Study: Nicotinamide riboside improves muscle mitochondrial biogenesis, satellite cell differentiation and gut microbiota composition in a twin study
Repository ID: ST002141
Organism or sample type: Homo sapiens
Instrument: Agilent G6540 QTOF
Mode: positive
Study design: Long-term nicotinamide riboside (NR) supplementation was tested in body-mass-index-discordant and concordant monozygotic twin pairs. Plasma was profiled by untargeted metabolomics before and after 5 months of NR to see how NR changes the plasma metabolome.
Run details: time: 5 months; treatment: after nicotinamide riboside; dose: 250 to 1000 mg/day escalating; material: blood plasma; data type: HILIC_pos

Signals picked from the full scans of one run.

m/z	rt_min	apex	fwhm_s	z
499.901	4.86	4.4e2	7	-
273.166	4.86	4.3e2	9	-
311.256	4.86	3.9e2	5	-
126.103	4.87	1.2e3	3	-
964.781	4.87	7.2e2	10	-
1372.707	4.87	5.0e2	5	-
898.789	4.87	4.3e2	9	-
123.055	4.87	4.1e2	4	-
1508.680	4.87	3.9e2	6	-
692.833	4.88	9.3e2	10	-
624.846	4.88	8.9e2	12	-
896.793	4.88	8.6e2	12	-
1152.768	4.88	4.8e2	10	-
273.169	4.88	4.4e2	4	-
195.185	4.88	4.2e2	5	-
133.032	4.89	1.4e3	2	-
397.985	4.89	1.0e3	2	-
1032.768	4.89	9.0e2	9	-
104.053	4.89	7.6e2	3	-
941.884	4.89	7.1e2	2	-
194.023	4.90	2.2e3	3	-
329.997	4.90	1.5e3	3	-
198.054	4.90	1.0e3	3	-
533.958	4.90	1.0e3	4	-
669.936	4.90	9.1e2	4	-
805.912	4.90	7.7e2	2	-
601.946	4.90	7.4e2	2	-
465.970	4.90	7.3e2	3	-
737.923	4.90	6.7e2	2	-
1009.872	4.90	6.3e2	2	-
472.902	4.90	5.4e2	10	-
450.319	4.90	4.7e2	12	-
1356.735	4.90	4.6e2	4	-
540.446	4.91	9.6e2	71	1
964.789	4.91	5.5e2	5	-
354.892	4.91	4.5e2	4	-
162.127	4.91	4.4e2	10	-
122.053	4.91	4.0e2	20	-
559.517	4.92	6.2e2	18	1
676.860	4.92	5.0e2	9	-
165.112	4.92	4.6e2	6	-
144.102	4.93	1.5e3	8	-
408.367	4.93	1.3e3	48	-
215.138	4.93	4.0e2	9	-
694.832	4.93	4.0e2	10	-
146.980	4.94	2.4e3	15	-
420.884	4.94	1.3e3	7	-
760.821	4.94	8.6e2	11	-
490.869	4.94	4.5e2	8	-
230.161	4.94	4.0e2	7	-
488.871	4.95	1.1e3	10	-
143.118	4.95	7.2e2	10	-
226.159	4.95	7.1e2	10	-
131.162	4.95	4.9e2	29	-
90.935	4.95	4.1e2	14	-
422.879	4.96	8.0e2	3	-
558.858	4.96	4.4e2	9	-
414.270	4.96	3.8e2	13	-
556.860	4.97	1.2e3	10	-
250.178	4.97	1.0e3	13	-
672.522	4.97	4.3e2	10	-
310.310	4.98	1.3e3	35	-
105.953	4.98	9.4e2	6	-
217.104	4.98	6.5e2	11	-
316.321	4.98	6.3e2	7	-
830.805	4.98	4.1e2	9	-
762.821	4.98	3.9e2	7	-
216.923	4.99	2.2e3	10	-
218.921	4.99	7.0e2	10	-
336.311	4.99	6.1e2	17	-
125.032	4.99	5.6e2	20	-
702.533	4.99	5.3e2	13	-
685.434	4.99	5.0e2	12	-
312.325	4.99	4.4e2	14	-
182.079	5.00	1.5e3	3	-
288.290	5.00	1.3e3	18	-
413.267	5.00	1.3e3	16	-
284.910	5.00	7.4e2	9	-
169.131	5.00	4.1e2	8	-
818.783	5.00	4.0e2	5	-
103.956	5.01	1.9e3	11	-
352.897	5.01	1.0e3	10	-
322.281	5.01	4.3e2	6	-
394.352	5.02	2.1e3	133	-
570.456	5.02	1.4e3	51	-
364.341	5.02	8.8e2	27	-
308.294	5.02	6.3e2	15	-
658.508	5.02	6.0e2	33	-
237.232	5.02	5.8e2	7	-
175.108	5.02	5.6e2	5	-
707.489	5.02	5.3e2	14	1
237.167	5.02	4.6e2	11	-
89.060	5.02	3.9e2	5	-
270.958	5.03	1.3e3	2	-
333.301	5.03	5.1e2	15	-
208.134	5.03	4.9e2	15	-
661.006	5.04	5.2e2	2	-
761.047	5.05	2.3e3	2	-
593.019	5.05	2.3e3	3	-
280.988	5.05	2.3e3	5	-
783.029	5.05	2.1e3	2	-
382.379	5.05	1.1e3	11	-
256.175	5.05	6.0e2	7	-
492.981	5.05	5.1e2	3	-
59.060	5.05	4.9e2	6	-
840.983	5.05	4.7e2	2	-
560.965	5.05	4.4e2	3	-
259.006	5.06	2.1e3	3	-
280.986	5.06	1.9e3	5	-
512.414	5.06	1.2e3	24	-
234.982	5.06	8.6e2	5	-
460.968	5.06	7.7e2	3	-
409.370	5.06	5.8e2	9	-
309.223	5.06	5.1e2	7	-
497.421	5.06	4.6e2	25	-
348.974	5.07	9.1e2	5	-
326.993	5.07	8.7e2	3	-
395.355	5.07	7.8e2	21	-
227.176	5.07	6.9e2	6	-
363.310	5.07	4.6e2	19	-
378.324	5.07	4.4e2	18	-
210.160	5.07	4.2e2	10	-
139.048	5.07	3.9e2	6	-
556.441	5.08	1.0e3	31	1
212.145	5.08	7.9e2	13	-
203.139	5.08	7.9e2	5	-
336.307	5.08	5.5e2	4	-
136.112	5.08	4.5e2	7	-
322.284	5.08	4.2e2	12	-
241.155	5.09	1.4e3	16	-
216.922	5.09	1.4e3	5	-
251.182	5.09	6.6e2	4	-
158.068	5.09	6.3e2	4	-
584.472	5.09	5.9e2	5	-
430.913	5.09	5.1e2	5	-
166.086	5.09	4.2e2	3	-
150.113	5.09	4.1e2	9	-
644.489	5.09	3.9e2	5	-
180.049	5.10	2.0e3	4	-
526.431	5.10	1.8e3	103	-
123.085	5.10	7.8e2	7	-
377.324	5.10	7.4e2	6	-
128.081	5.10	5.7e2	13	-
215.137	5.10	5.3e2	5	-
109.076	5.10	5.2e2	9	-
272.231	5.10	4.3e2	10	-
663.453	5.11	9.0e2	4	1
196.022	5.11	5.0e2	4	-
351.327	5.11	4.0e2	6	-
140.069	5.12	2.2e3	4	-
55.054	5.12	1.5e3	2	-
298.026	5.12	8.3e2	3	-
513.417	5.12	4.3e2	34	-
430.160	5.13	1.7e3	5	1
496.419	5.13	1.4e3	44	-
200.068	5.13	9.8e2	4	-
491.009	5.13	7.7e2	3	-
130.086	5.13	7.0e2	2	-
360.123	5.13	3.8e2	3	-
228.022	5.14	2.0e3	2	-
294.938	5.14	1.4e3	7	-
363.995	5.14	1.1e3	2	-
125.021	5.14	8.7e2	3	-
362.924	5.14	7.8e2	3	-
103.039	5.14	6.6e2	3	-
218.918	5.14	5.1e2	10	-
353.968	5.14	3.8e2	2	-
154.026	5.15	1.7e3	4	-
217.992	5.15	1.1e3	4	-
60.081	5.15	1.1e3	2	-
433.052	5.15	1.0e3	4	-
284.909	5.15	7.6e2	15	-
212.145	5.15	7.2e2	4	-
431.984	5.15	5.8e2	4	-
89.060	5.15	5.5e2	6	-
528.194	5.15	4.9e2	4	-
359.124	5.16	1.5e3	5	-
386.125	5.16	7.8e2	4	-
501.197	5.16	5.9e2	4	-
316.318	5.16	5.3e2	9	-
160.108	5.17	7.8e2	4	-
439.380	5.18	8.0e2	26	-
557.445	5.18	5.2e2	4	-
59.060	5.18	5.2e2	9	-
111.091	5.18	4.7e2	7	-
146.081	5.19	2.0e3	3	-
384.346	5.19	4.8e2	32	-
237.231	5.19	4.5e2	9	-
156.949	5.19	4.3e2	7	-
428.383	5.19	3.8e2	6	-
136.043	5.20	7.7e2	2	-
193.142	5.20	6.4e2	22	-
435.324	5.20	5.0e2	4	-
707.487	5.20	4.4e2	7	-
125.032	5.20	3.8e2	7	-
173.079	5.21	8.5e2	12	-
391.284	5.21	8.2e2	7	-
237.170	5.21	7.3e2	5	-
227.175	5.21	7.0e2	8	-
295.211	5.21	5.3e2	23	-
272.233	5.21	4.4e2	5	-
219.080	5.21	4.0e2	2	-
425.361	5.21	3.8e2	5	-
228.197	5.22	1.0e3	16	-
483.406	5.22	1.0e3	13	-
266.221	5.22	6.9e2	19	-
251.185	5.23	6.0e2	9	-
142.097	5.23	5.9e2	10	-
425.368	5.23	3.9e2	5	-
105.954	5.24	1.2e3	5	-
382.379	5.24	1.2e3	5	-
174.124	5.24	7.7e2	13	-
114.055	5.24	6.6e2	19	-
702.536	5.24	3.9e2	6	-
351.329	5.25	5.7e2	11	-
378.324	5.25	5.4e2	9	-
172.106	5.25	4.7e2	7	-
245.161	5.26	9.2e2	2	-
453.396	5.26	5.4e2	29	-
644.493	5.26	4.9e2	27	-
158.092	5.26	3.9e2	9	-
406.329	5.27	1.0e3	21	-
212.173	5.27	4.9e2	7	-
226.191	5.27	4.7e2	12	-
170.130	5.28	4.9e2	4	-
212.147	5.29	8.0e2	18	-
468.389	5.31	1.3e3	103	-
364.339	5.31	9.1e2	12	1
377.323	5.31	7.7e2	8	-
391.280	5.31	6.2e2	5	-
391.343	5.31	5.0e2	5	-
387.124	5.31	4.4e2	6	-
265.117	5.31	4.4e2	11	-
134.966	5.31	4.3e2	13	-
559.515	5.31	4.3e2	31	-
250.178	5.32	9.0e2	14	-
226.158	5.32	8.1e2	13	-
584.471	5.32	6.3e2	13	-
223.153	5.32	5.8e2	10	-
89.060	5.32	5.3e2	6	-
239.148	5.33	8.4e2	13	-
450.316	5.33	5.6e2	17	-
209.137	5.33	5.1e2	8	-
628.499	5.33	4.7e2	32	-
333.298	5.33	4.6e2	11	-
123.044	5.34	2.0e3	4	-
416.145	5.34	9.8e2	4	-
599.235	5.34	8.7e2	5	-
119.050	5.34	8.0e2	3	-
147.044	5.34	7.8e2	2	-
222.035	5.34	7.3e2	2	-
157.134	5.34	6.4e2	5	-
362.019	5.34	6.3e2	2	-
472.174	5.34	6.3e2	4	-
224.094	5.34	5.1e2	6	-
474.185	5.34	4.0e2	7	-
229.105	5.34	3.9e2	5	-
501.198	5.35	1.5e3	19	-
376.300	5.35	9.2e2	10	-
79.990	5.35	8.7e2	5	-
330.098	5.35	7.1e2	9	-
288.089	5.35	5.1e2	10	-
528.199	5.35	4.7e2	3	-
309.226	5.35	4.3e2	10	-
457.162	5.35	4.3e2	18	-
363.313	5.35	4.1e2	6	-
446.134	5.36	4.8e2	13	-
210.160	5.36	3.8e2	10	-
359.124	5.37	1.8e3	18	1
132.102	5.37	1.5e3	8	-
377.326	5.37	5.8e2	5	-
334.137	5.37	5.7e2	15	-
196.126	5.37	4.9e2	3	-
225.132	5.38	1.1e3	10	-
251.182	5.38	7.2e2	10	-
145.985	5.38	5.6e2	32	-
169.061	5.38	4.1e2	5	-
163.059	5.39	4.6e2	6	-
450.320	5.39	4.3e2	13	-
212.176	5.40	4.7e2	6	-
272.232	5.40	4.4e2	9	-
145.076	5.40	3.8e2	13	-
413.265	5.41	1.8e3	21	-
65.019	5.41	5.3e2	9	-
237.233	5.41	5.1e2	5	-
240.096	5.42	5.0e2	2	-
128.082	5.42	4.8e2	4	-
386.123	5.43	1.1e3	10	-
266.173	5.43	9.7e2	22	-
244.079	5.43	4.7e2	8	-
289.070	5.43	4.2e2	13	-
140.068	5.44	1.8e3	20	-
685.434	5.44	1.1e3	20	-
138.057	5.44	7.0e2	15	-
224.096	5.44	5.8e2	6	-
336.313	5.44	4.9e2	20	-
221.026	5.45	1.7e3	9	-
241.129	5.45	7.1e2	4	-
414.269	5.45	5.9e2	20	-
188.103	5.46	1.9e3	4	-
212.173	5.46	5.9e2	3	-
105.074	5.46	4.8e2	12	-
394.163	5.46	4.4e2	21	-
158.152	5.46	3.9e2	7	-
364.343	5.47	8.6e2	7	-
227.172	5.47	7.4e2	9	-
231.083	5.47	4.7e2	14	-
409.370	5.47	4.4e2	3	-
256.174	5.47	4.2e2	12	-
244.189	5.47	4.2e2	10	-
80.948	5.48	1.7e3	13	-
152.070	5.48	1.4e3	3	-
79.990	5.48	8.2e2	9	-
226.160	5.48	6.2e2	2	-
417.152	5.48	5.7e2	14	-
59.060	5.48	4.1e2	5	-
56.049	5.49	9.0e2	7	-
429.056	5.49	5.7e2	7	-
388.353	5.49	5.3e2	15	-
195.074	5.50	9.9e2	2	-
145.097	5.50	9.5e2	7	-
190.107	5.50	4.3e2	4	-
367.143	5.51	8.0e2	16	-
414.086	5.51	5.6e2	12	-
412.087	5.51	5.4e2	12	-
163.060	5.52	5.3e2	4	-
569.379	5.52	4.4e2	15	-
224.094	5.52	4.4e2	8	-
263.074	5.52	4.3e2	4	-
114.064	5.52	4.0e2	4	-
865.499	5.52	3.9e2	11	-
180.087	5.53	2.3e3	11	-
208.133	5.53	6.4e2	12	-
145.049	5.53	4.8e2	15	-
159.114	5.53	4.3e2	4	-
572.233	5.53	4.1e2	8	-
362.334	5.53	4.0e2	3	-
413.083	5.54	1.7e3	15	-
391.101	5.54	1.5e3	9	-
161.092	5.54	1.2e3	4	-
265.023	5.54	6.7e2	13	-
82.944	5.54	6.6e2	20	-
407.074	5.54	6.4e2	4	-
502.200	5.55	5.7e2	18	-
265.113	5.55	4.6e2	9	-
228.196	5.56	8.4e2	6	-
237.232	5.56	5.0e2	8	-
196.144	5.56	4.2e2	4	-
173.128	5.57	2.1e3	4	-
143.081	5.58	1.2e3	4	-
382.380	5.58	8.6e2	14	-
198.159	5.58	7.8e2	9	-
187.056	5.58	5.7e2	7	-
432.120	5.58	4.1e2	5	-
316.982	5.59	1.7e3	4	-
839.021	5.59	1.5e3	2	-
143.049	5.59	9.5e2	3	-
146.081	5.59	5.6e2	5	-
425.365	5.59	4.7e2	23	-
309.226	5.59	4.0e2	7	-
817.040	5.60	2.3e3	2	-
148.004	5.60	2.0e3	4	-
501.068	5.60	1.9e3	2	-
670.045	5.60	1.8e3	2	-
692.025	5.60	1.2e3	2	-
400.029	5.60	8.9e2	2	-
861.004	5.60	6.9e2	2	-
196.123	5.60	6.6e2	4	-
819.037	5.60	6.4e2	2	-
457.969	5.60	3.8e2	3	-
295.000	5.61	1.9e3	4	-
212.104	5.61	1.2e3	2	-
567.011	5.61	1.1e3	3	-
212.177	5.61	5.4e2	14	-
171.186	5.61	4.7e2	5	-
132.076	5.61	4.0e2	4	-
463.979	5.62	1.0e3	4	-
226.161	5.63	4.7e2	3	-
272.233	5.63	4.3e2	20	-
333.300	5.63	4.2e2	18	-
157.170	5.64	1.7e3	20	-
123.055	5.64	4.4e2	8	-
230.096	5.65	1.1e3	2	-
251.185	5.65	5.9e2	13	-
295.209	5.65	5.2e2	20	-
155.080	5.65	4.9e2	9	-
435.320	5.66	7.3e2	12	-
414.267	5.66	4.4e2	4	-
513.417	5.66	4.1e2	8	-
156.042	5.66	4.0e2	2	-
90.976	5.67	1.9e3	3	-
158.964	5.67	1.8e3	4	-
144.064	5.67	1.4e3	4	-
203.054	5.67	1.3e3	3	-
360.322	5.67	1.1e3	3	-
105.042	5.67	9.4e2	6	-
142.099	5.67	5.9e2	4	-
196.127	5.67	5.8e2	2	-
450.322	5.67	5.2e2	4	-
361.019	5.67	5.1e2	6	-
